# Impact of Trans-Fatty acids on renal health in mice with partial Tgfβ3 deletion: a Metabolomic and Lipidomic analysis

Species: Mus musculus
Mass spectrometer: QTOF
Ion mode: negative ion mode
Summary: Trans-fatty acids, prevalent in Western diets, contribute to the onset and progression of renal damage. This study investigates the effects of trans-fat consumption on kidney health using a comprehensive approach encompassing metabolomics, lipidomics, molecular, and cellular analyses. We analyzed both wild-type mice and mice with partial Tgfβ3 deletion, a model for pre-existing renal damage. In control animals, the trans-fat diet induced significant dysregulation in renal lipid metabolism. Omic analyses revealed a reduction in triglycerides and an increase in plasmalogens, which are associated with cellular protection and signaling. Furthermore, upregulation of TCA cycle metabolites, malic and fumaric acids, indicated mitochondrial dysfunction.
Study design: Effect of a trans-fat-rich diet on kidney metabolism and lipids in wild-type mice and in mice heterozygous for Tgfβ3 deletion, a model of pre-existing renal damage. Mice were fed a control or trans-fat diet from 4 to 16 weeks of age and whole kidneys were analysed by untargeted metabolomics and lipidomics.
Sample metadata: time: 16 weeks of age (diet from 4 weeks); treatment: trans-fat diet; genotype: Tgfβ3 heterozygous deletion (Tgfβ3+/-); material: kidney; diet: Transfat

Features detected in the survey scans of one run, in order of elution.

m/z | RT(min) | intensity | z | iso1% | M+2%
718.852 | 25.55 | 9.2e2 | - | - | -
90.905 | 25.57 | 2.5e3 | - | - | -
353.856 | 25.57 | 9.1e2 | - | - | -
310.860 | 25.57 | 9.1e2 | - | - | -
462.973 | 25.58 | 1.1e3 | - | - | -
962.934 | 25.58 | 9.1e2 | - | - | -
1049.934 | 25.58 | 8.9e2 | - | - | -
446.905 | 25.60 | 1.9e3 | - | - | -
306.913 | 25.60 | 1.4e3 | - | - | -
250.145 | 25.60 | 1.3e3 | - | - | -
308.907 | 25.60 | 1.1e3 | - | - | -
912.938 | 25.60 | 1.1e3 | - | - | -
754.975 | 25.60 | 9.3e2 | - | - | -
812.944 | 25.62 | 1.3e3 | - | - | -
862.941 | 25.62 | 1.2e3 | - | - | -
854.967 | 25.63 | 1.1e3 | - | - | -
692.959 | 25.63 | 1.0e3 | - | - | -
724.955 | 25.63 | 1.0e3 | - | - | -
1024.935 | 25.63 | 9.6e2 | - | - | -
704.978 | 25.63 | 8.8e2 | - | - | -
269.131 | 25.65 | 1.2e3 | - | - | -
225.897 | 25.65 | 1.1e3 | - | - | -
179.903 | 25.65 | 1.0e3 | - | - | -
336.877 | 25.65 | 9.9e2 | - | - | -
742.956 | 25.65 | 9.0e2 | - | - | -
219.953 | 25.67 | 1.2e3 | - | - | -
474.979 | 25.67 | 1.0e3 | - | - | -
188.933 | 25.68 | 1.4e3 | - | - | -
131.968 | 25.68 | 9.3e2 | - | - | -
276.897 | 25.68 | 9.1e2 | - | - | -
266.151 | 25.70 | 1.3e3 | - | - | -
272.866 | 25.70 | 1.1e3 | - | - | -
303.916 | 25.70 | 1.1e3 | - | - | -
385.981 | 25.70 | 9.8e2 | - | - | -
392.880 | 25.70 | 9.5e2 | - | - | -
432.180 | 25.70 | 9.5e2 | - | - | -
268.982 | 25.73 | 1.1e3 | - | - | -
846.957 | 25.73 | 9.2e2 | - | - | -
874.943 | 25.75 | 1.2e3 | - | - | -
191.931 | 25.77 | 1.2e3 | - | - | -
141.889 | 25.77 | 1.0e3 | - | - | -
262.911 | 25.78 | 1.0e3 | - | - | -
299.934 | 25.78 | 1.0e3 | - | - | -
188.947 | 25.80 | 1.5e3 | - | - | -
254.933 | 25.82 | 1.3e3 | - | - | -
219.967 | 25.82 | 1.1e3 | - | - | -
213.016 | 25.82 | 9.3e2 | - | - | -
218.985 | 25.83 | 2.2e3 | - | - | -
246.936 | 25.83 | 1.0e3 | - | - | -
532.016 | 25.83 | 9.3e2 | - | - | -
373.954 | 25.85 | 1.2e3 | - | - | -
151.896 | 25.85 | 9.2e2 | - | - | -
393.172 | 25.87 | 1.6e3 | - | - | -
160.976 | 25.88 | 2.2e3 | - | - | -
514.892 | 25.90 | 1.6e3 | - | - | -
148.954 | 25.90 | 1.1e3 | - | - | -
954.960 | 25.90 | 9.9e2 | - | - | -
455.864 | 25.90 | 9.0e2 | - | - | -
321.896 | 25.90 | 8.8e2 | - | - | -
442.834 | 25.90 | 8.7e2 | - | - | -
116.986 | 25.92 | 1.6e3 | - | - | -
134.988 | 25.92 | 1.3e3 | - | - | -
371.901 | 25.92 | 1.2e3 | - | - | -
422.971 | 25.92 | 1.1e3 | - | - | -
104.957 | 25.92 | 1.1e3 | - | - | -
562.962 | 25.93 | 1.5e3 | - | - | -
221.024 | 25.93 | 1.1e3 | - | - | -
305.861 | 25.93 | 1.0e3 | - | - | -
474.841 | 25.93 | 1.0e3 | - | - | -
574.970 | 25.93 | 9.9e2 | - | - | -
268.897 | 25.93 | 9.5e2 | - | - | -
931.941 | 25.93 | 9.3e2 | - | - | -
411.880 | 25.93 | 9.0e2 | - | - | -
926.948 | 25.93 | 8.9e2 | - | - | -
762.948 | 25.95 | 1.4e3 | - | - | -
824.947 | 25.95 | 1.2e3 | - | - | -
265.971 | 25.95 | 1.1e3 | - | - | -
576.973 | 25.95 | 9.0e2 | - | - | -
376.927 | 25.97 | 1.1e3 | - | - | -
291.884 | 25.97 | 1.1e3 | - | - | -
995.938 | 25.98 | 2.2e3 | - | - | -
662.955 | 25.98 | 1.4e3 | - | - | -
250.145 | 25.98 | 1.2e3 | - | - | -
397.228 | 25.98 | 9.4e2 | - | - | -
460.860 | 25.98 | 8.9e2 | - | - | -
1144.925 | 26.00 | 1.5e3 | - | - | -
792.956 | 26.00 | 8.8e2 | - | - | -
336.860 | 26.02 | 1.3e3 | - | - | -
305.867 | 26.02 | 1.1e3 | - | - | -
88.933 | 26.02 | 1.1e3 | - | - | -
924.939 | 26.02 | 1.1e3 | - | - | -
1024.931 | 26.02 | 9.3e2 | - | - | -
439.889 | 26.03 | 1.3e3 | - | - | -
804.971 | 26.03 | 9.9e2 | - | - | -
180.913 | 26.05 | 1.5e3 | - | - | -
321.891 | 26.07 | 9.3e2 | - | - | -
464.877 | 26.07 | 8.8e2 | - | - | -
500.976 | 26.08 | 1.4e3 | - | - | -
147.893 | 26.08 | 8.9e2 | - | - | -
473.284 | 26.10 | 1.4e3 | - | - | -
